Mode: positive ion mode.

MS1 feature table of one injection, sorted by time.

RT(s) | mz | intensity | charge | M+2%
864 | 100.076 | 1.7e5 | - | -
864 | 428.272 | 1.2e5 | 1 | 37
864 | 354.338 | 8.3e4 | - | -
864 | 372.305 | 7.4e4 | 1 | -
864 | 268.265 | 4.3e4 | 1 | -
864 | 356.354 | 3.8e4 | 1 | -
867 | 338.344 | 2.6e5 | 1 | -
867 | 289.218 | 1.6e5 | 1 | -
867 | 378.337 | 3.2e4 | - | -
868 | 261.223 | 4.7e4 | 1 | -
869 | 100.076 | 2.2e5 | - | -
870 | 172.134 | 1.4e5 | - | -
870 | 459.387 | 6.5e4 | 1 | -
870 | 620.372 | 4.1e4 | 1 | -
872 | 599.396 | 1.0e5 | 1 | 5
872 | 583.422 | 9.4e4 | 1 | -
874 | 543.429 | 1.3e5 | 1 | -
874 | 200.166 | 1.3e5 | - | -
876 | 282.273 | 1.5e5 | 1 | -
876 | 170.118 | 8.3e4 | 1 | -
876 | 155.107 | 6.0e4 | - | -
876 | 282.270 | 5.8e4 | 1 | -
876 | 576.343 | 5.7e4 | 1 | -
876 | 282.295 | 4.2e4 | 1 | -
876 | 109.101 | 3.3e4 | - | -
877 | 315.233 | 5.2e4 | 1 | -
877 | 350.268 | 4.8e4 | 1 | -
878 | 247.243 | 1.8e5 | 1 | -
878 | 695.393 | 8.7e4 | 1 | 7
878 | 201.644 | 5.3e4 | 2 | -
878 | 280.908 | 5.0e4 | - | -
878 | 283.662 | 4.9e4 | - | -
878 | 194.116 | 4.5e4 | - | -
878 | 118.065 | 3.6e4 | - | -
878 | 366.241 | 2.8e4 | - | -
881 | 282.262 | 4.0e4 | - | -
882 | 728.495 | 2.7e4 | 1 | -
883 | 101.071 | 1.7e5 | - | -
883 | 749.424 | 1.0e5 | 1 | 7
883 | 733.450 | 7.0e4 | 1 | 9
883 | 532.316 | 5.9e4 | 1 | 8
883 | 383.258 | 4.1e4 | 1 | -
883 | 390.298 | 3.8e4 | - | -
883 | 291.195 | 3.1e4 | 1 | -
884 | 130.160 | 1.6e5 | - | -
884 | 317.211 | 5.0e4 | 1 | -
884 | 263.237 | 2.7e4 | - | -
885 | 158.155 | 1.7e5 | - | -
885 | 200.165 | 1.4e5 | 1 | -
885 | 391.342 | 1.1e5 | - | -
885 | 761.423 | 4.8e4 | 1 | -
885 | 745.449 | 3.6e4 | 1 | -
886 | 214.180 | 3.9e4 | - | -
888 | 186.149 | 1.6e5 | 1 | -
890 | 158.154 | 1.6e5 | - | -
890 | 762.348 | 1.5e5 | 1 | 8
890 | 637.305 | 1.3e5 | 1 | 6
890 | 783.277 | 6.6e4 | 1 | 7
890 | 767.303 | 3.2e4 | 1 | 13
891 | 101.071 | 1.1e5 | - | -
891 | 158.117 | 4.7e4 | - | -
893 | 364.357 | 5.3e4 | 1 | -
893 | 337.310 | 3.2e4 | 1 | -
894 | 355.321 | 4.3e4 | 1 | -
895 | 319.299 | 1.4e5 | 1 | -
895 | 212.201 | 9.0e4 | 1 | -
895 | 385.379 | 8.3e4 | 1 | -
896 | 228.196 | 9.6e4 | - | -
896 | 308.295 | 3.2e4 | 1 | -
900 | 381.242 | 8.7e4 | 1 | -
900 | 315.195 | 6.8e4 | 1 | -
900 | 529.461 | 6.7e4 | 1 | -
900 | 1116.668 | 6.3e4 | 1 | -
900 | 306.243 | 4.0e4 | - | -
900 | 279.093 | 3.4e4 | 1 | -
900 | 843.465 | 3.3e4 | - | -
900 | 329.262 | 3.0e4 | 1 | -
900 | 762.491 | 2.7e4 | 1 | -
901 | 100.076 | 2.7e5 | - | -
901 | 345.257 | 3.9e4 | 1 | -
901 | 349.201 | 3.6e4 | 1 | -
902 | 118.086 | 5.1e4 | - | -
904 | 130.159 | 2.3e5 | - | -
905 | 101.071 | 1.4e5 | - | -
905 | 613.482 | 4.5e4 | 1 | -
905 | 1121.623 | 4.3e4 | 1 | -
905 | 815.419 | 4.0e4 | 1 | -
905 | 328.321 | 3.2e4 | 1 | -
905 | 1137.597 | 2.7e4 | 1 | 23
906 | 659.355 | 6.6e4 | 1 | -
906 | 643.381 | 4.9e4 | 1 | -
906 | 603.389 | 4.1e4 | 1 | -
909 | 355.070 | 1.7e5 | 1 | 12
909 | 415.185 | 7.2e4 | - | -
909 | 308.026 | 5.2e4 | - | -
909 | 248.059 | 3.8e4 | - | -
909 | 568.191 | 3.5e4 | 1 | 20
909 | 536.166 | 2.6e4 | 1 | 23
910 | 575.105 | 1.3e5 | 1 | 21
910 | 371.101 | 1.3e5 | 1 | 13
910 | 297.208 | 9.8e4 | 1 | -
910 | 399.211 | 9.4e4 | 1 | 7
910 | 519.139 | 8.2e4 | 1 | 19
910 | 503.108 | 3.8e4 | 1 | 23
910 | 559.131 | 2.8e4 | 1 | 22
911 | 312.196 | 1.1e5 | 1 | -
911 | 619.502 | 4.6e4 | 1 | -
912 | 561.378 | 7.1e4 | 1 | -
912 | 617.345 | 4.7e4 | 1 | -
912 | 601.371 | 4.6e4 | 1 | -
912 | 635.476 | 4.6e4 | 1 | -
913 | 628.195 | 2.7e5 | - | -
913 | 130.159 | 2.5e5 | - | -
913 | 380.352 | 2.3e5 | 1 | -
913 | 409.201 | 1.9e5 | 1 | 9
913 | 402.334 | 1.1e5 | 1 | -
913 | 101.071 | 1.1e5 | - | -
913 | 418.308 | 7.9e4 | 1 | -
913 | 431.183 | 3.1e4 | 1 | -
914 | 296.295 | 9.8e4 | 1 | -
914 | 703.214 | 5.7e4 | - | -
916 | 100.076 | 2.6e5 | - | -
918 | 829.486 | 1.5e5 | 1 | 9
918 | 813.512 | 9.0e4 | 1 | 12
918 | 611.467 | 6.0e4 | 1 | 7
918 | 308.295 | 4.6e4 | 1 | -
918 | 763.402 | 3.2e4 | 1 | -
919 | 171.149 | 1.1e5 | - | -
919 | 803.434 | 5.4e4 | 1 | 5
919 | 334.310 | 4.8e4 | 1 | -
919 | 723.371 | 3.9e4 | 1 | -
919 | 725.423 | 3.3e4 | 1 | -
920 | 348.290 | 3.0e4 | 1 | -
922 | 737.423 | 2.8e4 | 1 | -
923 | 381.351 | 9.2e4 | 1 | -
924 | 140.068 | 4.8e4 | - | -
925 | 226.180 | 2.5e5 | 1 | -
925 | 209.154 | 3.8e4 | 1 | -
925 | 175.148 | 3.2e4 | 1 | -
925 | 208.170 | 2.9e4 | - | -
925 | 191.143 | 2.8e4 | - | -
926 | 144.982 | 1.5e5 | - | -
926 | 751.439 | 1.3e5 | 1 | 6
926 | 735.465 | 7.9e4 | 1 | 10
926 | 173.132 | 3.4e4 | - | -
926 | 418.345 | 3.2e4 | 1 | 24
926 | 641.293 | 3.1e4 | 1 | -
926 | 163.148 | 2.8e4 | - | -
927 | 100.076 | 2.9e5 | 1 | -
928 | 158.154 | 2.0e5 | - | -
928 | 144.175 | 9.5e4 | - | -
930 | 101.071 | 6.9e4 | - | -
930 | 849.512 | 2.6e4 | 1 | -
930 | 801.418 | 2.5e4 | 1 | -
931 | 827.470 | 1.5e5 | 1 | 6
931 | 763.439 | 1.1e5 | 1 | 6
931 | 811.496 | 9.6e4 | 1 | 8
931 | 747.465 | 6.7e4 | 1 | 9
931 | 704.210 | 3.4e4 | - | -
931 | 609.451 | 2.9e4 | 1 | -
931 | 653.293 | 2.6e4 | 1 | -
932 | 158.154 | 2.2e5 | 1 | -
933 | 130.159 | 2.8e5 | - | -
933 | 183.078 | 6.9e4 | - | -
933 | 156.042 | 3.4e4 | - | -
937 | 130.159 | 2.7e5 | - | -
937 | 443.388 | 9.6e4 | 1 | -
937 | 425.378 | 9.6e4 | 1 | -
937 | 483.381 | 8.3e4 | 1 | -
937 | 211.169 | 4.1e4 | 1 | -
937 | 265.216 | 4.0e4 | 1 | -
937 | 499.355 | 3.5e4 | 1 | -
939 | 100.076 | 3.0e5 | - | -
939 | 144.982 | 2.1e5 | - | -
940 | 627.423 | 7.3e4 | 1 | 3
940 | 611.449 | 7.0e4 | 1 | 4
940 | 571.457 | 5.4e4 | 1 | -
940 | 441.394 | 4.0e4 | 1 | -
941 | 144.175 | 1.1e5 | 1 | -
941 | 124.087 | 2.5e4 | - | -
942 | 138.091 | 4.8e4 | - | -
942 | 393.206 | 4.4e4 | 1 | 9
942 | 112.087 | 3.5e4 | - | -
942 | 136.112 | 3.0e4 | - | -
942 | 108.081 | 2.6e4 | - | -
945 | 100.076 | 2.8e5 | - | -
947 | 146.980 | 1.2e5 | 1 | -
947 | 389.266 | 8.4e4 | 1 | -
947 | 405.240 | 5.9e4 | 1 | -
948 | 629.195 | 1.8e5 | 1 | 15
948 | 702.213 | 1.6e5 | - | -
948 | 200.165 | 1.5e5 | 1 | -
948 | 349.274 | 1.2e5 | 1 | -
948 | 101.071 | 1.1e5 | - | -
948 | 228.196 | 9.0e4 | 1 | -
948 | 115.087 | 9.0e4 | - | -
948 | 776.232 | 4.4e4 | 1 | -
948 | 649.123 | 2.8e4 | - | -
949 | 144.982 | 2.7e5 | - | -
950 | 158.154 | 1.5e5 | - | -
